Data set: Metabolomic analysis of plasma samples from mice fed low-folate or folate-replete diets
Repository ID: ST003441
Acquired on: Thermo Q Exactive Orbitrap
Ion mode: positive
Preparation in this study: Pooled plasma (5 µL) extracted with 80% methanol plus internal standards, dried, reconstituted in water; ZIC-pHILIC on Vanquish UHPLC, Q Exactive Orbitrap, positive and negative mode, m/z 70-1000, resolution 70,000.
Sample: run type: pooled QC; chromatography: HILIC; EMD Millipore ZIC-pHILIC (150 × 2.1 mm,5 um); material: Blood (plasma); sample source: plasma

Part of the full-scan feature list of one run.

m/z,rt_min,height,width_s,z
395.919,8.09,7.1e4,12,-
112.076,8.11,1.2e5,17,-
420.332,8.13,8.5e4,11,-
134.081,8.13,8.3e4,34,-
197.090,8.15,2.3e5,12,-
743.792,8.15,1.7e5,7,-
142.134,8.15,1.7e5,62,-
743.640,8.15,1.7e5,10,-
743.841,8.17,2.1e5,14,-
148.097,8.17,1.8e5,16,-
212.180,8.17,1.8e5,8,-
743.492,8.17,1.3e5,8,-
853.496,8.17,1.1e5,12,-
322.910,8.17,1.1e5,125,-
98.071,8.17,7.2e4,12,-
646.732,8.19,2.2e5,13,-
208.155,8.19,7.4e4,23,-
742.239,8.21,1.6e5,27,-
400.887,8.21,1.5e5,106,-
212.117,8.21,8.9e4,76,-
90.055,8.21,7.2e4,12,-
173.092,8.23,2.3e5,16,-
675.991,8.23,2.0e5,10,-
803.466,8.23,1.7e5,12,-
782.938,8.23,1.6e5,11,-
794.574,8.23,1.4e5,10,-
219.174,8.23,1.0e5,51,-
875.731,8.23,8.9e4,10,-
246.133,8.23,6.5e4,10,-
244.129,8.25,2.2e5,28,-
826.154,8.25,1.5e5,13,-
249.185,8.25,7.9e4,10,-
743.592,8.27,2.1e5,25,-
674.761,8.27,1.8e5,30,-
213.000,8.27,1.6e5,8,-
237.196,8.27,1.0e5,7,-
676.218,8.29,2.0e5,33,-
144.928,8.29,1.8e5,72,-
803.171,8.29,1.2e5,13,-
164.067,8.29,8.2e4,17,-
707.035,8.31,1.9e5,11,-
988.476,8.31,1.3e5,12,-
275.104,8.31,9.3e4,43,-
708.182,8.33,2.1e5,13,-
165.088,8.33,8.8e4,20,-
743.541,8.35,1.9e5,20,-
70.065,8.35,1.0e5,12,-
439.210,8.35,1.0e5,59,-
203.223,8.35,9.6e4,60,-
758.773,8.37,1.3e5,12,-
212.077,8.37,1.1e5,7,-
97.991,8.37,1.0e5,78,-
395.151,8.37,8.6e4,5,-
228.232,8.37,7.0e4,8,-
515.988,8.37,6.7e4,8,-
743.742,8.39,2.7e5,12,-
708.373,8.39,2.7e5,30,-
970.810,8.39,2.1e5,10,-
168.077,8.39,1.8e5,11,-
675.217,8.39,1.7e5,13,-
109.076,8.39,1.3e5,206,-
271.092,8.39,1.0e5,8,-
676.037,8.41,2.9e5,34,-
910.530,8.41,1.7e5,12,-
127.050,8.41,1.2e5,25,-
334.140,8.41,1.1e5,11,-
743.791,8.43,2.6e5,12,-
645.643,8.43,1.7e5,10,-
744.635,8.45,2.2e5,8,-
803.291,8.45,2.1e5,20,-
708.563,8.45,2.1e5,13,-
645.513,8.45,2.0e5,13,-
803.469,8.45,1.3e5,8,-
203.103,8.45,1.2e5,7,-
782.617,8.45,1.1e5,7,-
782.990,8.45,1.1e5,7,-
674.712,8.45,8.6e4,12,-
90.055,8.47,2.1e5,13,-
988.700,8.47,2.0e5,32,-
348.176,8.47,1.1e5,17,-
743.942,8.47,1.1e5,5,-
106.058,8.47,9.8e4,11,-
181.033,8.47,9.7e4,6,-
988.810,8.49,2.1e5,23,-
675.946,8.49,1.4e5,8,-
262.129,8.49,9.7e4,5,-
782.675,8.51,2.2e5,7,-
198.112,8.51,7.4e4,9,-
803.349,8.53,3.0e5,21,-
853.494,8.53,2.3e5,7,-
853.369,8.53,2.3e5,24,-
853.558,8.53,2.1e5,17,-
134.081,8.53,1.6e5,17,-
172.097,8.53,1.0e5,27,-
206.140,8.53,9.3e4,51,-
708.324,8.55,2.6e5,17,-
651.145,8.55,1.5e5,14,-
742.136,8.55,1.4e5,7,-
826.322,8.55,1.3e5,11,-
212.127,8.55,1.0e5,11,-
100.039,8.55,8.4e4,11,-
758.886,8.55,8.3e4,8,-
250.988,8.57,1.5e5,11,-
277.199,8.57,1.0e5,25,-
212.076,8.57,8.4e4,5,-
146.081,8.57,8.1e4,17,-
331.002,8.57,6.6e4,7,-
212.109,8.59,3.2e5,36,-
391.960,8.59,2.2e5,56,-
674.897,8.59,2.0e5,8,-
646.775,8.59,1.6e5,21,-
349.994,8.59,1.1e5,12,-
318.939,8.59,1.1e5,7,-
237.196,8.59,9.4e4,12,-
132.066,8.59,9.3e4,15,-
676.038,8.61,2.9e5,6,-
313.983,8.61,1.8e5,6,-
743.590,8.61,1.8e5,8,-
853.244,8.61,1.4e5,13,-
308.091,8.61,1.2e5,24,-
294.032,8.61,1.2e5,18,-
163.060,8.61,1.2e5,7,-
304.899,8.61,8.7e4,5,-
198.097,8.63,3.1e5,11,-
80.948,8.63,2.7e5,15,-
871.924,8.63,1.8e5,6,-
187.108,8.63,1.1e5,17,-
175.090,8.63,1.0e5,17,-
860.930,8.63,8.4e4,8,-
744.634,8.65,1.4e5,13,-
781.666,8.65,9.6e4,13,-
226.107,8.65,9.4e4,18,-
205.118,8.65,7.6e4,8,-
180.087,8.67,1.4e5,26,-
781.863,8.67,1.4e5,15,-
758.996,8.67,9.7e4,12,-
161.096,8.67,9.6e4,25,-
742.243,8.67,9.1e4,8,-
137.096,8.67,8.2e4,18,-
121.028,8.67,7.1e4,7,-
191.103,8.69,3.1e5,8,-
989.033,8.69,2.1e5,14,-
162.076,8.69,1.3e5,33,-
282.118,8.69,1.1e5,8,-
434.334,8.69,1.1e5,42,-
706.894,8.71,2.0e5,23,-
252.108,8.71,1.4e5,6,-
676.311,8.71,1.1e5,12,-
708.420,8.73,1.5e5,6,-
708.278,8.73,1.5e5,9,-
212.130,8.73,1.4e5,18,-
744.775,8.73,1.2e5,23,-
189.123,8.73,1.0e5,9,-
212.071,8.73,9.1e4,9,-
874.930,8.75,2.3e5,4,-
245.083,8.75,1.4e5,11,-
218.150,8.75,1.3e5,5,-
270.148,8.75,1.0e5,24,-
744.485,8.75,8.0e4,9,-
803.290,8.77,2.1e5,13,-
970.142,8.77,1.0e5,8,-
423.183,8.78,2.8e5,15,-
261.121,8.78,2.3e5,14,-
286.140,8.78,1.9e5,14,-
439.211,8.78,1.1e5,5,-
144.066,8.78,1.1e5,30,-
853.434,8.80,3.2e5,9,-
743.591,8.80,2.9e5,8,-
84.044,8.80,1.9e5,15,-
154.086,8.80,9.5e4,24,-
353.207,8.80,9.0e4,24,-
234.065,8.80,8.8e4,6,-
78.067,8.82,2.9e5,9,-
198.043,8.84,1.1e5,6,-
149.060,8.84,7.8e4,15,-
107.065,8.86,3.0e5,12,-
318.129,8.86,2.3e5,15,-
810.352,8.86,1.4e5,13,-
212.076,8.86,1.2e5,11,-
988.922,8.90,2.3e5,6,-
81.045,8.90,1.4e5,79,-
117.076,8.90,1.4e5,11,-
758.773,8.92,2.7e5,7,-
259.108,8.92,2.7e5,13,-
361.087,8.92,2.3e5,11,-
187.070,8.94,2.3e5,14,-
135.096,8.94,1.5e5,7,-
82.052,8.94,1.2e5,9,-
252.144,8.94,1.1e5,59,-
164.091,8.96,3.1e5,13,-
970.363,8.96,2.4e5,17,-
72.055,8.96,1.8e5,8,-
98.984,8.96,1.5e5,9,-
446.159,8.96,1.5e5,11,-
135.104,8.96,1.2e5,9,-
140.118,8.98,2.5e5,216,-
189.149,8.98,1.3e5,9,-
86.096,8.98,1.1e5,11,-
115.050,8.98,1.0e5,7,-
132.059,9.00,2.0e5,6,-
